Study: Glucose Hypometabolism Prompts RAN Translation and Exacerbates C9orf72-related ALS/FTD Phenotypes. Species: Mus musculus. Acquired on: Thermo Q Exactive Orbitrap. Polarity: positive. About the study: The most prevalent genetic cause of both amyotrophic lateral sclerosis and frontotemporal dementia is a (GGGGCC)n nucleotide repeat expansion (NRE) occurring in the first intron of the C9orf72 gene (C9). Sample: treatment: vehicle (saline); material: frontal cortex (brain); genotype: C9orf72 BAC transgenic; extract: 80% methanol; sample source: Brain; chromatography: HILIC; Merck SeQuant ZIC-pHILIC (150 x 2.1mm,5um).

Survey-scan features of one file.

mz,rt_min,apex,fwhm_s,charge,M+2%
115.063,10.34,9.4e4,18,-,-
258.063,10.34,8.6e4,18,-,-
186.123,10.34,8.1e4,6,-,-
144.048,10.34,7.5e4,8,-,-
127.027,10.36,2.1e5,12,-,-
102.091,10.36,1.0e5,31,-,-
810.128,10.36,9.6e4,9,-,-
876.104,10.36,8.6e4,7,-,-
104.102,10.36,3.3e4,7,-,-
350.158,10.36,3.1e4,5,-,-
189.030,10.38,1.8e5,23,-,-
108.080,10.38,1.1e5,31,-,-
209.016,10.38,9.9e4,7,-,-
560.140,10.38,9.8e4,8,-,-
435.126,10.38,9.1e4,7,-,-
126.035,10.38,8.7e4,5,-,-
141.065,10.38,8.1e4,29,-,-
316.160,10.38,6.4e4,7,-,-
316.126,10.38,3.9e4,8,-,-
84.063,10.40,2.0e5,139,-,-
137.045,10.40,2.0e5,94,-,-
332.094,10.40,1.2e5,12,-,-
413.175,10.40,1.1e5,10,-,-
162.112,10.40,9.7e4,34,-,-
174.127,10.40,9.5e4,8,-,-
246.021,10.40,8.5e4,17,-,-
268.084,10.40,8.2e4,10,-,-
456.181,10.40,7.0e4,8,-,-
230.044,10.40,6.0e4,17,-,-
330.009,10.40,5.9e4,11,-,-
240.053,10.40,5.8e4,7,-,-
162.075,10.40,5.4e4,7,-,-
109.076,10.40,5.3e4,24,-,-
256.080,10.40,2.6e4,6,-,-
215.157,10.42,2.3e5,482,1,-
202.122,10.42,1.1e5,35,-,-
201.015,10.42,1.0e5,13,-,-
179.063,10.42,5.7e4,29,-,-
648.059,10.42,5.3e4,7,-,-
97.039,10.42,4.7e4,7,-,-
